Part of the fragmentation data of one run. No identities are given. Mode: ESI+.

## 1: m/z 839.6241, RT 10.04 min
115.0694 11
117.0869 15
157.1212 18
175.1290 33
186.1198 21
215.1398 9
233.1717 35
244.1635 10
262.1907 12
273.1869 13
291.2137 19
299.7290 9
302.2029 10
349.2575 11
367.2631 13
447.2901 11
505.3362 11
621.4139 18
737.4971 14
835.4755 11
837.4609 100
839.6224 26

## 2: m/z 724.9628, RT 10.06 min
117.0901 49
133.0801 50
165.0866 100
166.1222 44
175.0903 44
175.1302 65
177.1104 59
210.1145 51
221.1372 36
233.1681 35
249.1096 93
293.1365 82
389.2559 34
447.2880 51
511.3745 58
512.3839 34
555.3920 38
621.4127 37
721.5137 49
721.6410 43
722.4896 81
724.9675 61

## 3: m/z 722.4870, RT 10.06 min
113.0533 22
117.0890 34
133.0808 50
165.0875 68
175.1299 68
233.1717 76
249.1173 26
283.2592 100
291.2137 25
293.1339 34
389.2509 20
505.3317 40
511.3755 17
555.4062 24
563.3841 20
679.4538 23
719.4905 27
719.5535 17
720.4972 32
720.5656 19
720.6350 28
722.4951 39

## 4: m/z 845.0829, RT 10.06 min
117.0851 15
157.1180 9
175.1289 15
186.1198 25
206.1364 14
215.1418 18
233.1712 27
244.1611 11
273.1826 25
302.2047 22
389.2489 24
447.2946 21
505.3319 19
563.3723 15
621.4149 21
679.4597 18
795.5377 12
841.5669 9
842.1036 24
842.6035 52
843.1127 19
845.0811 100

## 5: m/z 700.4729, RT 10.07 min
113.0565 16
133.0810 38
149.0931 42
165.0886 100
177.1079 58
199.1215 18
219.1247 27
221.1364 27
232.1277 26
249.1114 83
250.1146 29
293.1357 62
294.1377 22
311.1427 17
355.1704 19
477.7746 22
480.2575 20
511.3752 51
555.4097 51
556.3928 17
694.4199 26
697.4705 24

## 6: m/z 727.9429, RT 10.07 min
87.0420 25
116.0744 21
144.0731 19
165.0831 23
249.1189 17
293.1399 28
305.8584 20
313.7187 20
333.2364 18
339.3158 19
348.6752 20
407.2028 24
438.7794 19
511.3826 27
555.4053 21
568.4917 21
724.5567 20
724.9581 25
725.5010 100
725.5940 96
726.1603 46
727.9461 86

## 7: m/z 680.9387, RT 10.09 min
89.0548 6
133.0817 6
137.1293 6
165.0874 10
166.0929 5
249.1104 21
293.1378 32
294.1385 5
337.1053 55
338.1084 12
365.1353 100
366.1376 26
383.2425 10
491.3764 12
492.3694 6
511.3754 9
512.3819 6
555.4062 7
556.4077 5
678.4682 8
678.5109 7
680.9315 6

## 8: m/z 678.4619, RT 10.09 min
133.0819 8
165.0880 18
177.1066 8
207.1313 4
249.1108 12
261.1019 5
283.1683 5
283.2598 13
293.1324 22
337.1034 51
338.1093 9
365.1336 100
366.1387 30
367.1347 5
383.2392 7
458.7415 5
511.3799 12
512.3751 4
555.3979 7
675.4761 14
676.4933 8
678.4639 6

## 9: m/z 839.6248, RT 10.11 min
115.0713 8
117.0865 19
157.1183 12
175.1284 27
186.1200 17
204.1499 7
215.1438 16
233.1721 36
270.7082 8
273.1849 18
291.2141 19
299.7313 7
302.2071 7
331.2258 7
349.2549 9
389.2527 10
407.3004 10
447.2950 10
563.3804 10
621.4184 9
837.4599 100
839.6309 21

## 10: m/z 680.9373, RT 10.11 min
109.0666 3
133.0838 6
144.0711 2
165.0871 4
177.1088 9
221.1380 4
249.1152 3
250.1107 4
251.1101 3
257.1912 3
293.1371 8
294.1374 3
337.1043 37
338.1084 10
339.1055 4
355.2647 3
365.1342 100
366.1382 20
367.1444 3
491.3665 3
677.4948 5
678.5088 7

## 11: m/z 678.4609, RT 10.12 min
124.0825 4
133.0811 4
165.0900 3
177.1061 5
183.0950 3
239.1490 4
249.1139 4
283.1704 6
283.2652 11
292.1548 3
337.1031 57
338.1062 8
339.1075 3
355.2570 3
365.1338 100
366.1376 13
511.3761 3
675.4468 8
675.5031 7
676.4809 6
676.5320 3
678.4590 4

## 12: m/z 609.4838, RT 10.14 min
119.0781 21
121.0985 14
125.1349 13
143.0748 11
149.1271 18
163.0823 12
163.1226 11
165.1234 11
171.1364 19
171.1728 11
195.0963 15
205.1912 11
247.2400 36
253.1085 10
262.2541 26
265.2464 12
272.1276 10
310.3121 15
411.3676 18
607.4506 100
607.5181 21
609.4843 90

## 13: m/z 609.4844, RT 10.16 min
111.1147 12
121.0993 21
167.1027 16
171.1396 17
178.1642 12
183.1008 16
191.1775 10
222.1567 10
233.2222 10
248.2433 10
251.1505 11
262.1914 16
262.2511 78
265.2509 11
276.2418 10
293.1733 12
299.2556 19
309.1884 10
311.2956 20
327.2274 18
607.4522 100
609.4830 85

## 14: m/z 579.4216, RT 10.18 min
94.0680 11
149.1309 12
207.1754 10
211.0897 12
263.0026 10
264.2550 10
267.1136 9
267.1453 10
282.2804 12
294.2198 9
295.2063 9
307.1982 13
319.1517 11
320.1874 18
408.3640 9
546.5216 9
559.4276 11
562.5532 15
563.5558 9
576.4971 13
577.4123 38
579.4250 100

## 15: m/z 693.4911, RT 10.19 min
99.0386 9
149.0906 8
161.1328 10
195.1041 9
221.1525 10
242.1093 8
301.1736 15
319.1954 9
330.2433 10
337.1148 9
352.2123 11
413.2651 12
417.3276 9
465.3320 9
505.3917 10
533.3771 9
545.4173 11
690.4764 21
690.8848 9
691.4708 34
691.5087 58
693.4993 100

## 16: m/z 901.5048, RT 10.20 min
99.0747 3
133.0844 6
166.0875 3
283.2549 14
284.2590 4
309.2784 6
365.1330 4
409.2672 4
585.4081 4
635.3380 6
640.9198 4
641.4272 4
819.0009 5
897.5362 4
897.6947 5
898.5214 5
898.6814 6
899.5048 4
899.6104 7
899.6858 8
899.7833 3
901.5079 100

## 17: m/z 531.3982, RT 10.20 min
109.0907 4
113.0573 5
151.1040 5
165.0985 5
179.0777 6
225.1186 8
229.1403 6
234.1146 4
236.2273 5
249.1465 5
251.1891 5
255.1206 5
255.2463 5
261.1415 14
264.2694 15
273.1471 5
275.1591 100
276.1666 28
282.2804 6
294.2809 5
529.4352 6
531.4011 23

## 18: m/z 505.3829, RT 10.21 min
109.0963 9
123.0758 11
151.0896 6
153.0873 6
165.0879 49
165.1565 8
167.0910 7
177.0752 8
179.0698 7
193.1154 9
195.0944 16
201.0685 7
233.1166 6
235.1237 8
236.2324 6
249.1405 8
267.1110 8
377.2279 6
391.3167 6
444.3819 16
503.3624 43
505.3851 100

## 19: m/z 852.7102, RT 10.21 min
99.0750 6
117.0876 9
133.0827 9
175.1291 14
184.0685 26
246.9341 6
263.1537 6
283.2609 100
284.2642 15
292.1663 6
309.2860 15
310.2784 9
485.3090 7
513.3927 8
535.3860 7
723.4968 7
848.9894 6
849.4854 7
849.5346 6
849.8329 6
850.5624 10
852.7168 22

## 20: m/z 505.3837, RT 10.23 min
87.9721 4
89.0560 5
119.0888 5
165.0887 11
191.1147 4
195.0948 10
221.1136 5
221.1366 5
227.1762 4
235.1315 5
249.1401 4
267.1708 5
324.2838 4
337.1044 5
339.3253 4
393.2693 5
467.2910 3
472.4234 3
487.3607 4
503.3611 11
505.3825 100

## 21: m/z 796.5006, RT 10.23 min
165.0867 71
166.0883 18
183.2053 9
188.0952 6
277.2834 8
337.0977 17
365.1327 7
429.3730 13
431.3577 6
481.3394 6
582.3179 9
633.4517 10
792.5610 7
792.6655 6
793.5132 9
793.5692 10
793.6213 6
794.0312 17
794.5292 12
794.5677 8
794.6417 6
796.5009 100

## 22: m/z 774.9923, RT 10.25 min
165.0889 92
166.0899 8
293.2078 17
337.1002 28
338.1125 8
365.1287 17
429.3784 15
430.3707 10
558.3375 9
560.3104 8
560.8163 14
581.3328 9
759.5026 8
771.5419 13
771.6402 9
772.0015 8
772.4666 23
772.5540 12
772.6177 23
772.9810 10
773.0325 12
774.9932 100

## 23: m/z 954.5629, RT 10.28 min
113.0546 7
145.0485 4
147.1104 6
149.0894 4
199.9271 5
242.2795 4
449.2431 4
549.2846 5
610.9286 5
726.8933 4
849.4418 5
919.9786 5
947.6019 5
950.1105 6
950.6843 5
951.5184 53
951.6123 11
951.6514 13
952.0925 24
952.5400 33
953.0629 17
954.5593 100

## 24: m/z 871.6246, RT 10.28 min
99.0768 38
115.0726 50
117.0863 73
157.1182 69
159.1357 27
175.1297 100
186.1212 34
215.1433 40
233.1738 76
244.1622 57
262.1916 23
291.2134 49
349.2590 27
389.2679 35
465.3398 25
505.3282 38
563.3687 30
679.4651 32
795.5348 28
868.6523 23
869.1494 66
871.6169 79

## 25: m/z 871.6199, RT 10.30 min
99.0761 20
115.0703 22
117.0858 35
157.1180 35
175.1299 89
186.1195 34
206.1370 19
215.1394 32
233.1713 56
244.1619 28
273.1899 26
291.2117 28
389.2552 19
505.3343 32
563.3716 25
621.4139 26
679.4582 21
737.4902 20
868.6465 25
869.1394 31
869.6397 19
871.6224 100

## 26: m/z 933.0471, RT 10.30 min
178.1225 3
185.1275 3
282.1229 4
365.1278 6
365.9323 4
461.7612 4
499.2741 4
511.3505 4
513.3967 3
545.4069 3
554.3629 4
597.2081 3
673.9561 4
745.5297 3
899.5313 3
918.6258 3
929.7012 4
930.0657 5
930.5845 18
930.6914 7
931.0776 9
933.0444 100

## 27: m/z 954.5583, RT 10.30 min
101.1102 11
115.0713 11
149.0860 10
233.1703 10
273.1831 9
283.1958 10
293.2034 12
337.0940 10
367.2423 11
461.7326 11
519.3973 10
558.4203 10
675.4240 10
849.4675 10
850.4579 10
922.5182 15
950.7023 17
951.5326 100
951.6680 12
952.0690 22
952.5168 71
954.5557 80

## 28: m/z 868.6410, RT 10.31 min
99.0754 26
115.0692 22
117.0861 69
157.1158 28
175.1297 73
186.1205 50
206.1333 24
215.1422 29
233.1708 100
244.1625 37
251.1814 20
270.7055 24
273.1862 37
291.2121 58
309.2223 26
407.2956 31
447.2881 23
621.4148 26
679.4576 39
866.5110 59
867.0126 39
868.6411 66

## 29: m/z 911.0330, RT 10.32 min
131.0735 2
145.0469 2
175.1273 3
189.0746 2
233.1319 2
260.1339 2
302.2097 2
333.1598 2
337.0947 3
459.3472 2
557.4168 3
874.6428 2
906.5283 2
906.5785 3
907.5344 5
907.6277 5
908.0446 9
908.2442 2
908.5536 18
909.0525 7
909.5321 4
911.0331 100

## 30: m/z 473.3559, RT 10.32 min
125.0933 5
135.1300 4
165.0887 5
171.1328 4
190.0904 6
191.1015 11
192.1002 3
338.1042 4
470.3844 3
471.3288 7
471.3891 3
473.3552 100

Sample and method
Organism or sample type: Homo sapiens
MS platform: maXis
Study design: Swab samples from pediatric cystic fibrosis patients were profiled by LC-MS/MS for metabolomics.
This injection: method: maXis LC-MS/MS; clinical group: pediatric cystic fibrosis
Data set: Pediatric CF samples
Tags: Cystic fibrosis, pediatric
Repository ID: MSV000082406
